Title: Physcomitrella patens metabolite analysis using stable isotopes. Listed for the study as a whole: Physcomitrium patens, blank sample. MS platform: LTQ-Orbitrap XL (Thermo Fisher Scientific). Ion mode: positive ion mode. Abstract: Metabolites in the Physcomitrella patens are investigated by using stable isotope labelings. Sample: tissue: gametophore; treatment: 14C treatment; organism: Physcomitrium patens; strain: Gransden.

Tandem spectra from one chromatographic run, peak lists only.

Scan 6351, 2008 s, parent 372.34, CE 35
- >10%: 354.35
- <10%: 309.06	313.13	327.26	336.36	355.40	356.03

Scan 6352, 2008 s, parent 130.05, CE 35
- >10%: 84.00
- <10%: 74.12	86.07	102.07	112.06	113.01

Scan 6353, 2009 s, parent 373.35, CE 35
- >10%: 355.42
- <10%: 244.31	313.37	314.30	337.43	354.75	356.58	357.27

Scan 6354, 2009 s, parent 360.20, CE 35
- >10%: 228.23	229.13	304.10
- <10%: 130.01	270.16	296.69	297.31	301.38	303.48	314.15	315.13	324.37	342.01	342.82

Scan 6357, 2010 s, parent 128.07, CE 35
- >10%: 84.01
- <10%: 74.06	86.01	102.10	112.01

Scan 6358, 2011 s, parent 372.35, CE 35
- >10%: 354.38
- <10%: 309.25	327.23	336.32	355.28	356.19	362.93	363.61

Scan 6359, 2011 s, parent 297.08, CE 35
- >10%: 281.07
- <10%: 237.24	251.22	261.23	269.17	278.51	279.19

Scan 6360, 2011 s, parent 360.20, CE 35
- >10%: 228.16	229.12	270.15	304.12	342.44
- <10%: 182.11	188.53	297.18	300.40	301.22	315.16	341.72	343.28	344.02

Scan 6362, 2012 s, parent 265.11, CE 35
- >10%: 122.01	144.13	149.09	150.10	247.19
- <10%: 123.07	181.16	207.15	223.19	234.22	235.14	246.18	248.13	249.11

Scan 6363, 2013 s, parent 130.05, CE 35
- >10%: 83.99
- <10%: 74.04	86.08	102.15	112.10

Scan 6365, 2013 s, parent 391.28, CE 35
- >10%: 149.08	167.07	260.07	279.03	373.22
- <10%: 260.70	298.85	327.89	338.14	345.33	349.68	355.15	369.46	382.20

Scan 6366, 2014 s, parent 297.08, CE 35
- >10%: 281.06
- <10%: 237.11	239.18	251.11	269.10	278.72	279.36	297.26

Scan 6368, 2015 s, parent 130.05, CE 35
- >10%: 83.98	85.00
- <10%: 57.03	74.11	99.15	100.19	101.02	102.03	108.51	110.04	111.08	112.04	113.05	118.96

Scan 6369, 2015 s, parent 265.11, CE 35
- >10%: 122.02	144.01	149.16	247.21
- <10%: 81.03	117.09	150.09	207.17	219.22	223.14	224.19	234.23	237.17	248.25

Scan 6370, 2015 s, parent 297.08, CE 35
- >10%: 281.05
- <10%: 237.23	251.02	261.32	279.13

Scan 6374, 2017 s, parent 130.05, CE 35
- >10%: 83.99	85.01
- <10%: 69.06	74.16	86.03	99.14	100.01	101.05	102.10	110.17	111.05	112.03	113.09	118.94

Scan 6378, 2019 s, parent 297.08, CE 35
- >10%: 279.27	281.06
- <10%: 239.30	251.04	255.15	269.19

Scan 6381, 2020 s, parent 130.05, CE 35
- >10%: 84.01
- <10%: 74.09	86.06	101.91	112.07	113.03

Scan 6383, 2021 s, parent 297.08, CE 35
- >10%: 281.15
- <10%: 251.19	255.17	264.99	269.25	279.14	282.17	297.34

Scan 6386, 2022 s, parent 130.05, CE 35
- >10%: 83.97	85.02
- <10%: 56.97	69.13	74.18	98.95	100.03	101.08	102.02	110.13	111.15	112.05	113.08	118.85

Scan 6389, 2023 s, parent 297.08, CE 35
- >10%: 279.24	281.07
- <10%: 239.22	255.12	265.18	269.10

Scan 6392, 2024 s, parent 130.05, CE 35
- >10%: 83.94	85.00
- <10%: 69.06	74.08	86.10	101.07	102.06	103.05	108.41	110.13	111.06	112.07	113.18	119.01

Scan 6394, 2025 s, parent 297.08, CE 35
- >10%: 279.20	281.06
- <10%: 251.23	255.15	265.26	268.97	297.38

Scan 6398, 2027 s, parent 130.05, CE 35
- >10%: 84.00	85.02
- <10%: 69.05	74.09	86.06	99.16	101.06	102.07	108.42	110.06	111.09	112.09	113.06	119.00

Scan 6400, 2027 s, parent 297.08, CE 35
- >10%: 281.09
- <10%: 261.19	265.32	269.14	279.10

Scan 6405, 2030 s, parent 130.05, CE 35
- >10%: 84.02
- <10%: 74.10	86.06	102.12	112.10	113.11

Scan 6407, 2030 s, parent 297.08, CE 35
- >10%: 281.04
- <10%: 261.09	279.19	282.15	297.25

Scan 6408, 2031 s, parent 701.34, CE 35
- >10%: 419.22	420.24	553.31	564.32	565.31	566.35	578.45	579.31	580.28	685.28
- <10%: 418.52	429.31	554.31	684.33

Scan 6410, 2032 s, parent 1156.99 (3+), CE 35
- >10%: 1121.96	1123.22	1142.85	1144.71	1229.49	1451.19	1452.16	1487.17	1493.10	1493.82	1494.60	1495.71	1496.87	1497.49

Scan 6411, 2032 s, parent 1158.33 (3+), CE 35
- >10%: 1145.60	1231.75	1452.28	1453.21	1454.03	1487.17	1487.99	1488.80	1495.25	1495.93	1496.72	1497.63	1553.25	1554.05

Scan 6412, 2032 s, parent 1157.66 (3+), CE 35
- >10%: 1145.05	1487.52	1495.03	1496.34
- <10%: 1129.68	1229.69	1451.66	1452.44	1453.20	1486.18	1486.79	1552.58	1553.60	1596.07

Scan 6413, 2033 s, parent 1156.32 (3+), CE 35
- >10%: 1143.79	1451.17	1484.72	1493.23	1493.85	1494.81	1551.43
- <10%: 1128.81	1137.89	1227.55	1228.37	1393.14	1450.19	1485.61

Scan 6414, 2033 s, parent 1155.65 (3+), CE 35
- >10%: 1143.16	1227.91	1449.66	1450.44	1484.18	1485.11	1491.74	1492.59	1493.58	1494.45	1550.13
- <10%: 1084.98	1085.75	1391.96

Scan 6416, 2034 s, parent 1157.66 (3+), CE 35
- >10%: 1123.38	1143.41	1144.41	1451.21	1452.29	1486.28	1493.51	1494.51	1495.63	1496.63	1497.56	1498.42	1552.28	1553.52

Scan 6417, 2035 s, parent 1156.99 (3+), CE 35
- >10%: 1030.07	1128.80	1138.29	1144.29	1144.93	1229.48	1393.79	1452.25	1485.36	1486.40	1494.25	1495.15	1496.02	1552.25

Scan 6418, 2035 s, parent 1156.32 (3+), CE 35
- >10%: 1085.80	1121.82	1137.73	1143.64	1228.04	1450.91	1485.34	1492.39	1493.47	1494.50	1495.46	1551.22
- <10%: 1228.99	1486.27

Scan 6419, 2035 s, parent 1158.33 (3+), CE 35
- >10%: 1088.36	1145.68	1231.77	1395.25	1452.51	1453.62	1487.30	1487.98	1488.76	1496.03	1496.79	1497.60	1553.34	1554.15

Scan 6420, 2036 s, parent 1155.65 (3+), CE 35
- >10%: 1085.94	1121.29	1137.28	1142.94	1448.82	1449.85	1484.23	1485.08	1492.84	1493.94
- <10%: 1227.82	1393.05	1550.03	1550.88

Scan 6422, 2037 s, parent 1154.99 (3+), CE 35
- >10%: 1122.14	1142.97	1144.17	1145.21	1393.60	1452.02	1486.99	1493.11	1493.77	1494.48	1495.65	1496.62	1497.62	1550.98

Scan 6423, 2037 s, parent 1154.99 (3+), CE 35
- >10%: 1139.09	1144.93	1228.94	1229.86	1230.75	1451.99	1452.80	1486.59	1487.58	1494.45	1495.53	1496.27	1496.98	1553.08

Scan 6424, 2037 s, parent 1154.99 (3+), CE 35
- >10%: 1086.13	1143.94	1392.54	1393.49	1450.70	1451.47	1484.53	1485.50	1486.24	1493.40	1494.25	1495.07	1550.80	1551.61

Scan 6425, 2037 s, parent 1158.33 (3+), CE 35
- >10%: 1145.77	1230.99	1395.10	1453.04	1453.91	1487.12	1488.05	1488.89	1495.04	1495.92	1496.71	1497.71	1553.41	1554.42

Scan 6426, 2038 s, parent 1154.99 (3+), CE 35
- >10%: 1085.81	1121.97	1143.16	1227.04	1449.71	1450.52	1484.47	1492.14	1492.90	1493.75	1549.61	1550.54
- <10%: 1228.03	1392.03

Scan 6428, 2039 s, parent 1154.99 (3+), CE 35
- >10%: 1123.50	1142.74	1143.53	1144.59	1451.03	1451.99	1452.99	1486.66	1492.47	1493.52	1494.40	1495.18	1496.05	1497.03

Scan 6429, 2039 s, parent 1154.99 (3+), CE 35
- >10%: 1086.96	1123.35	1144.97	1229.01	1230.63	1452.64	1485.69	1486.76	1487.66	1495.10	1496.09	1497.02	1552.82
- <10%: 1229.86

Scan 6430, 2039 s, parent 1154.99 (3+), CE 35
- >10%: 1086.72	1137.86	1143.83	1172.24	1393.02	1450.71	1484.96	1485.92	1492.82	1493.59	1494.31	1495.08	1551.31	1595.27

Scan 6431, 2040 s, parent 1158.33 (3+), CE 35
- >10%: 1123.85	1145.65	1395.77	1453.20	1454.24	1487.10	1488.17	1496.21	1497.17	1498.02	1554.17	1597.66
- <10%: 1230.05	1495.26

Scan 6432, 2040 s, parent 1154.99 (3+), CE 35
- >10%: 1143.01	1227.56	1391.76	1450.12	1484.93	1493.03	1494.06	1550.44
- <10%: 1085.96	1120.43	1284.45	1483.59	1484.21	1549.46

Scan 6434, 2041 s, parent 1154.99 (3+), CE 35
- >10%: 1086.36	1122.86	1143.47	1144.54	1230.33	1451.03	1486.24	1492.28	1493.48	1494.52	1495.54	1496.54	1497.43	1553.22

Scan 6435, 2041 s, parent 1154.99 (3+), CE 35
- >10%: 1123.53	1138.97	1144.94	1229.33	1230.44	1452.28	1453.17	1486.56	1487.49	1495.20	1496.10	1496.95	1552.80	1553.59

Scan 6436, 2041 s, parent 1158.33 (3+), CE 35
- >10%: 1139.63	1145.64	1231.31	1395.24	1452.06	1453.04	1487.56	1488.50	1495.44	1496.54	1497.31	1497.97	1553.77	1554.72

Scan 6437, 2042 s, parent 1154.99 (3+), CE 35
- >10%: 1122.37	1143.86	1228.03	1393.51	1450.05	1451.09	1484.61	1485.57	1492.69	1493.82	1494.95	1550.97
- <10%: 1121.37	1392.58

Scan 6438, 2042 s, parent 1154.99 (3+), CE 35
- >10%: 1142.57	1143.20	1227.55	1448.73	1449.73	1450.37	1483.55	1484.26	1484.94	1492.03	1492.97	1493.92	1549.67	1550.53

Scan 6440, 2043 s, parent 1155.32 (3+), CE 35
- >10%: 1144.21	1145.03	1229.78	1394.96	1451.41	1452.53	1487.27	1493.45	1494.13	1494.97	1496.14	1497.13	1498.07	1551.29

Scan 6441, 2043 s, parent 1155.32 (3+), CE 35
- >10%: 1145.15	1145.76	1487.44	1494.83	1496.35	1497.52	1553.53
- <10%: 981.52	1088.41	1124.30	1230.01	1452.66	1453.60	1488.11

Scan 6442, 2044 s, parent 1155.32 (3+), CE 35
- >10%: 1086.45	1144.07	1228.61	1229.33	1393.12	1450.77	1451.60	1485.53	1486.51	1493.71	1494.61	1495.49	1551.44
- <10%: 1122.53

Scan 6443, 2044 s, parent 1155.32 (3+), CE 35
- >10%: 1028.43	1085.96	1143.43	1227.69	1449.58	1450.56	1485.01	1485.81	1492.19	1493.08	1493.94	1494.75	1550.20	1551.12

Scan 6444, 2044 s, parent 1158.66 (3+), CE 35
- >10%: 1088.27	1145.52	1146.13	1396.26	1453.57	1454.45	1487.87	1488.75	1495.39	1496.02	1496.73	1497.39	1498.18	1554.67

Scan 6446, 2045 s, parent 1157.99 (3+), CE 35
- >10%: 1143.78	1144.79	1145.90	1229.84	1451.56	1493.58	1494.33	1495.07	1495.75	1496.64	1497.44	1498.11	1498.95	1553.89

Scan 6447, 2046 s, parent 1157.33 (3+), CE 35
- >10%: 1086.84	1122.32	1144.66	1229.89	1451.60	1452.48	1486.13	1487.02	1494.98	1495.74	1496.49	1552.16	1552.91	1596.31

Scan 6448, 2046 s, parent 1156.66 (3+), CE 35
- >10%: 1086.92	1138.17	1144.23	1229.14	1393.82	1450.69	1451.36	1485.21	1486.16	1494.12	1494.81	1495.50	1551.23	1552.07

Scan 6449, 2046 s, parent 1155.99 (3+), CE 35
- >10%: 1085.61	1120.92	1143.15	1143.85	1227.41	1450.11	1484.69	1485.69	1492.44	1493.35	1494.08	1495.03	1550.05	1550.89

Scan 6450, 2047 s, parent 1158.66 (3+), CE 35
- >10%: 1124.08	1145.93	1230.54	1395.59	1396.55	1453.29	1454.19	1487.57	1488.52	1495.37	1496.23	1497.15	1498.16	1554.20

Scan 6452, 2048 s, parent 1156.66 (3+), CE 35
- >10%: 1122.14	1142.64	1143.69	1228.46	1451.65	1491.77	1492.76	1493.61	1494.58	1495.53	1496.37	1497.21	1550.73	1552.84

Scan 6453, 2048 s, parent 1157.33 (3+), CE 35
- >10%: 1086.90	1087.85	1138.83	1144.72	1229.53	1394.90	1451.64	1452.59	1486.16	1486.87	1495.03	1496.19	1552.68
- <10%: 1487.55

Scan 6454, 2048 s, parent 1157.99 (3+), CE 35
- >10%: 1030.26	1088.48	1145.33	1286.38	1452.32	1453.79	1487.18	1487.86	1488.53	1495.16	1496.19	1497.22	1552.96	1553.91

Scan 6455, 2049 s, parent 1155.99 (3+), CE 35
- >10%: 980.25	1086.42	1121.48	1143.35	1227.93	1450.37	1484.23	1485.23	1493.11	1494.02	1494.84	1550.65	1551.42	1594.02

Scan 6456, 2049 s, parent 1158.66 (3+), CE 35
- >10%: 1130.73	1146.04	1487.32	1488.38	1496.52	1497.54	1498.55	1554.19
- <10%: 1139.93	1230.75	1231.66	1396.52	1454.07	1489.27

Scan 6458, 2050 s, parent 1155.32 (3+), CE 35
- >10%: 1143.16	1143.95	1144.87	1229.45	1452.11	1485.79	1487.72	1492.89	1494.26	1495.60	1496.62	1497.78	1551.06	1552.94

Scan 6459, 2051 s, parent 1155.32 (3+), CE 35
- >10%: 1122.06	1128.82	1143.58	1144.20	1229.03	1285.82	1393.39	1451.65	1485.06	1486.04	1493.61	1494.60	1495.50	1551.68

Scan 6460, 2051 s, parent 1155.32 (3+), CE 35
- >10%: 1124.10	1139.31	1145.32	1229.96	1287.01	1452.16	1453.06	1487.17	1488.10	1494.67	1495.71	1496.61	1497.48	1553.49

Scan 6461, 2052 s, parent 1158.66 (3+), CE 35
- >10%: 1124.20	1145.92	1230.07	1231.55	1287.94	1452.85	1453.77	1488.01	1488.98	1495.81	1496.80	1497.93	1553.69	1554.55

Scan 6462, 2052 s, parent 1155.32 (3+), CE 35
- >10%: 1085.57	1121.38	1127.79	1143.13	1392.09	1449.32	1450.02	1484.01	1484.96	1492.57	1493.59	1494.41	1549.71	1550.67

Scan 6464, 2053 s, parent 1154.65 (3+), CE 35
- >10%: 1086.87	1122.33	1142.59	1143.78	1144.77	1452.53	1486.82	1492.26	1493.17	1494.15	1495.08	1496.06	1497.06	1552.17

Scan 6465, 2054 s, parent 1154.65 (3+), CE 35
- >10%: 1122.09	1123.66	1144.66	1229.11	1394.37	1452.57	1486.04	1487.11	1493.59	1495.02	1495.87	1496.56	1552.15	1553.03

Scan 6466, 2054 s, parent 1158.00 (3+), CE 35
- >10%: 1087.89	1123.92	1145.30	1230.99	1452.78	1453.51	1486.91	1488.54	1495.68	1496.62	1497.53	1553.25	1554.20	1596.58

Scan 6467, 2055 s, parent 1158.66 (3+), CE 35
- >10%: 1088.82	1145.87	1396.06	1453.66	1454.45	1488.47	1489.38	1496.14	1497.16	1497.92	1498.66	1554.05	1555.09
- <10%: 1495.09

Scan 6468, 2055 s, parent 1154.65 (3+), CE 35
- >10%: 1128.36	1143.51	1228.18	1392.09	1450.11	1484.06	1485.12	1486.03	1492.18	1492.92	1493.67	1494.57	1542.11	1550.87

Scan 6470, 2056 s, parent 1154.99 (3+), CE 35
- >10%: 1123.39	1138.41	1143.87	1145.22	1228.37	1451.61	1452.47	1488.06	1492.56	1493.56	1494.59	1495.58	1496.53	1497.48

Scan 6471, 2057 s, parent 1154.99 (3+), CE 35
- >10%: 1087.61	1124.13	1145.05	1229.45	1230.49	1451.69	1452.71	1486.66	1487.48	1495.64	1496.60	1497.45	1552.32	1553.33

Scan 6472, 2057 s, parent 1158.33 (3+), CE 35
- >10%: 1139.66	1145.54	1229.85	1230.94	1287.32	1452.33	1453.63	1488.08	1490.01	1495.10	1496.13	1497.04	1497.88	1553.93

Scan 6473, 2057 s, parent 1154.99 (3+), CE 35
- >10%: 1121.49	1143.84	1227.91	1393.07	1450.03	1450.97	1485.81	1493.60	1494.79	1551.31
- <10%: 1085.73	1392.23	1485.20	1492.71

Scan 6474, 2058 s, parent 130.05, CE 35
- >10%: 83.96
- <10%: 74.07	85.93	102.00	112.09

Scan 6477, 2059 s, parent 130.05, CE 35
- >10%: 83.96
- <10%: 74.09	85.93	102.05	109.88	112.05

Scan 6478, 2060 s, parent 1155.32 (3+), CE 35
- >10%: 1086.15	1122.85	1138.75	1144.78	1228.73	1229.80	1450.56	1451.84	1486.53	1487.34	1494.46	1495.30	1496.21	1496.93

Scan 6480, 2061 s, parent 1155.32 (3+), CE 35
- >10%: 1139.41	1145.04	1145.70	1229.07	1393.86	1453.25	1487.31	1488.32	1489.63	1494.13	1494.90	1495.72	1496.61	1497.36

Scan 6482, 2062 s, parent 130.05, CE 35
- >10%: 84.00	84.99	110.95
- <10%: 74.10	83.10	86.02	99.08	100.06	101.12	102.02	109.79	112.07	113.10	118.87

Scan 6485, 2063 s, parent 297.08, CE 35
- >10%: 281.09
- <10%: 215.14	237.18	279.14

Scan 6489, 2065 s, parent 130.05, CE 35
- >10%: 84.00
- <10%: 74.05	85.97	102.07	112.04

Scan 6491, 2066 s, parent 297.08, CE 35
- >10%: 281.03
- <10%: 215.14	251.11	279.15

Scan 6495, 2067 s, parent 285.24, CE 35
- >10%: 129.92	203.13	212.06	267.12	268.21
- <10%: 99.21	155.23	211.43	223.07	225.14	243.18	256.34	257.19	269.08
